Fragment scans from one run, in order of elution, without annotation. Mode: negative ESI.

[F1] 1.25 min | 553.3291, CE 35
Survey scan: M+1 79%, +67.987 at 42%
100.933   42.87
118.980   32.62
126.949   37.43
158.975   100.00
227.118   35.84
230.831   39.14

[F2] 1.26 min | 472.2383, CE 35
67.935   83.20
133.067   85.01
163.088   71.92
175.976   100.00
194.876   76.42
195.252   73.39
376.673   90.77
378.928   78.56
404.110   81.20
465.172   84.86

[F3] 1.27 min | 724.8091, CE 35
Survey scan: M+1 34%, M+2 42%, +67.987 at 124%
89.936   58.20
95.903   57.81
97.115   60.55
102.088   52.49
112.986   82.67
235.940   74.56
248.900   77.93
276.253   59.67
316.887   69.87
384.875   100.00
422.842   55.22
451.275   63.04
452.863   91.65
468.133   69.04
507.593   67.14
514.871   66.11
520.852   69.68
608.972   63.53

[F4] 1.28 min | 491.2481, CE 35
100.933   100.00
115.920   65.43
137.840   10.52
155.935   10.42
158.975   98.44
171.821   11.02
194.193   9.23
204.888   9.67
218.119   10.33
237.748   9.09
282.863   9.80
331.266   11.80
445.354   16.67
447.512   10.80

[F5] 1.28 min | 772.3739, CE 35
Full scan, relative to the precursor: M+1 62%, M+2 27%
91.882   31.52
100.933   100.00
115.920   56.54
158.975   70.75
160.030   47.12
245.001   50.34
276.699   53.71
338.239   53.32
494.336   63.38
541.855   60.64
642.647   63.18

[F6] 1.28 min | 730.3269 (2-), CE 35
127.365   12.08
158.975   14.44
160.960   12.44
173.402   100.00
173.411   86.52
258.036   14.01
303.168   14.93
310.921   14.20
356.114   16.65
552.335   26.29
594.383   27.98
672.978   17.46
684.431   39.40
1367.330   15.52

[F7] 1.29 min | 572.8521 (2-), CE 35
107.049   14.25
107.468   16.52
107.500   17.96
107.996   12.32
114.949   12.02
120.025   13.43
137.310   14.78
151.023   16.74
164.927   18.03
171.885   17.05
173.169   17.08
173.401   93.26
173.411   100.00
174.955   36.11
182.236   17.00
182.245   17.68
195.370   22.60
198.950   20.90
221.385   16.61
227.600   19.08
232.913   23.63
263.277   23.43
300.901   24.24
303.077   21.58
325.178   21.06
480.294   23.22
526.335   37.30
730.745   21.12

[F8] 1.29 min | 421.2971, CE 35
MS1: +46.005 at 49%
89.024   100.00
101.894   27.47
110.953   28.10
148.956   30.00
204.887   28.96
216.943   30.59
329.724   29.98
336.981   33.03
357.282   38.21
406.062   32.18

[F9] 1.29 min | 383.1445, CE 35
66.606   10.48
84.428   12.29
120.024   12.13
127.451   13.17
136.546   14.04
147.295   21.17
147.304   30.96
147.313   66.02
147.323   14.00
147.332   11.47
147.341   11.77
173.406   100.00
178.897   18.25
183.428   12.29
197.742   13.39

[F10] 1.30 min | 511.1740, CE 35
85.902   21.63
85.948   24.84
102.956   72.95
112.985   30.44
178.170   24.80
190.183   23.21
231.910   20.32
238.929   33.59
309.325   25.90
315.063   34.67
333.072   100.00
370.442   35.50
403.260   24.60
457.080   26.73
465.168   69.04

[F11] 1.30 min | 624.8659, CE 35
77.112   38.62
84.105   38.26
148.956   85.79
184.033   38.65
216.943   100.00
255.792   42.97
321.201   42.58
352.919   52.34
367.660   49.88
487.313   40.55
499.302   45.61

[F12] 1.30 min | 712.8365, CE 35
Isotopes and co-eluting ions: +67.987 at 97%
82.972   69.34
93.130   67.87
100.897   64.84
277.271   72.41
304.914   100.00
328.183   86.43
575.791   74.61

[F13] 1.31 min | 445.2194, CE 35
68.995   24.68
72.991   4.28
104.953   8.65
112.985   100.00
134.962   4.90
181.106   4.88
190.888   4.63
318.682   4.94
374.737   6.23

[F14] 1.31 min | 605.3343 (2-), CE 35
110.259   6.68
115.920   21.47
118.437   7.54
121.533   8.56
133.942   8.22
134.273   8.01
143.115   8.79
143.190   9.20
153.720   10.10
154.622   9.88
158.975   35.18
173.403   100.00
173.412   22.41
214.385   12.45
217.934   10.96
503.940   11.45
505.200   12.66
513.943   15.12
537.012   12.01
658.587   14.07
676.261   14.11
951.588   12.83
1175.807   14.42

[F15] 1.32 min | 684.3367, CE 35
112.985   100.00
216.866   36.87
331.665   38.89
391.939   37.26
438.112   41.19

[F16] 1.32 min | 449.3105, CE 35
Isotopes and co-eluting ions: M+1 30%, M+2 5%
103.912   70.07
129.920   80.57
348.287   100.00
377.074   76.51

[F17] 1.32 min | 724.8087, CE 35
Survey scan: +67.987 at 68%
110.151   31.42
112.985   32.10
161.843   29.66
168.794   33.84
190.120   34.06
248.900   100.00
316.887   45.17
702.000   32.74

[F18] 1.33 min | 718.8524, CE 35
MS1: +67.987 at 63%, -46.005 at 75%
86.116   35.06
130.975   33.03
150.881   34.96
174.956   100.00
237.068   34.06
270.033   34.11
310.870   65.14
310.932   41.55
421.119   35.77
473.885   35.57
513.771   44.26

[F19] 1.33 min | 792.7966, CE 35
101.934   34.45
104.950   38.57
122.048   42.72
150.833   54.49
151.874   50.00
162.196   49.32
182.920   63.62
221.144   64.45
263.170   63.67
266.080   58.89
308.233   59.86
326.201   75.00
384.872   100.00
439.229   73.34
452.859   94.82
536.111   81.79
645.215   78.76
677.245   80.47
728.903   71.48
776.643   75.68

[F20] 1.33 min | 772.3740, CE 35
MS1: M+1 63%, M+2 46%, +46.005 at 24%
100.933   91.16
104.106   33.50
112.947   36.45
115.920   71.83
134.167   47.58
144.127   45.83
158.975   82.71
219.216   52.25
321.012   53.37
384.029   56.15
422.791   59.08
473.084   65.58
594.380   100.00
604.298   66.80
667.426   75.73

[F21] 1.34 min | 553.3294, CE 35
100.933   58.35
115.920   44.63
128.038   41.06
130.090   40.97
158.975   100.00
278.029   40.23
421.799   42.29
472.763   40.23

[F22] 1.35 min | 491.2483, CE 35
75.035   10.63
100.933   100.00
115.920   54.54
158.975   88.82
179.866   9.60
202.848   10.03
237.836   9.38
359.423   9.55
413.099   10.53

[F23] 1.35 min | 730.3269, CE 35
100.934   84.33
131.142   43.73
158.975   87.55
213.132   43.85
234.037   48.00
462.287   58.45
518.298   46.90
552.339   100.00
617.133   46.17
684.430   82.32

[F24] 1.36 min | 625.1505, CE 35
79.921   57.67
97.937   68.85
100.933   67.43
143.166   63.53
262.230   59.28
392.110   66.36
447.159   100.00
545.641   66.70
579.254   73.63

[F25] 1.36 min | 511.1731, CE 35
102.956   66.50
112.985   40.43
181.180   23.75
228.014   32.67
237.222   29.98
238.931   73.78
240.030   25.68
248.898   26.49
306.918   39.38
333.072   100.00
405.413   26.07
465.169   77.34

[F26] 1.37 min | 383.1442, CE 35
67.337   15.91
73.076   14.29
73.700   17.43
86.151   17.82
89.309   15.91
98.185   16.36
120.514   15.53
138.754   15.36
173.405   100.00
175.064   14.64
199.673   17.05
202.947   18.09
320.615   17.44

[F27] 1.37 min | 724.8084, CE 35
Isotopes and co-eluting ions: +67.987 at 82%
209.825   55.37
248.899   100.00
281.014   67.92
316.887   95.12
694.551   61.04

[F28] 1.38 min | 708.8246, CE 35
141.105   74.02
250.965   71.19
313.196   100.00
318.201   79.49
359.667   77.54
413.743   79.10
430.766   82.81
570.801   85.94
615.996   79.79

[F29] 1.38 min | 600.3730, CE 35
120.580   10.86
123.716   10.97
173.406   100.00
177.240   9.86
188.509   8.88
191.945   12.56
291.815   10.15
382.363   10.08

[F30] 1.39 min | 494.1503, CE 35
120.983   65.33
225.959   57.18
225.999   73.10
267.096   69.58
288.193   57.91
336.992   59.62
358.096   100.00
448.145   62.99

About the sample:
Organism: Homo sapiens
Acquired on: Obitrap ID-X Tribrid
Sample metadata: material: tibial bone; time: 2-10 days (fresh, pre-placement); method: HILIC, negative ESI, metabolomics; decomposition stage: Fresh; clinical group: deceased body donor
Dataset: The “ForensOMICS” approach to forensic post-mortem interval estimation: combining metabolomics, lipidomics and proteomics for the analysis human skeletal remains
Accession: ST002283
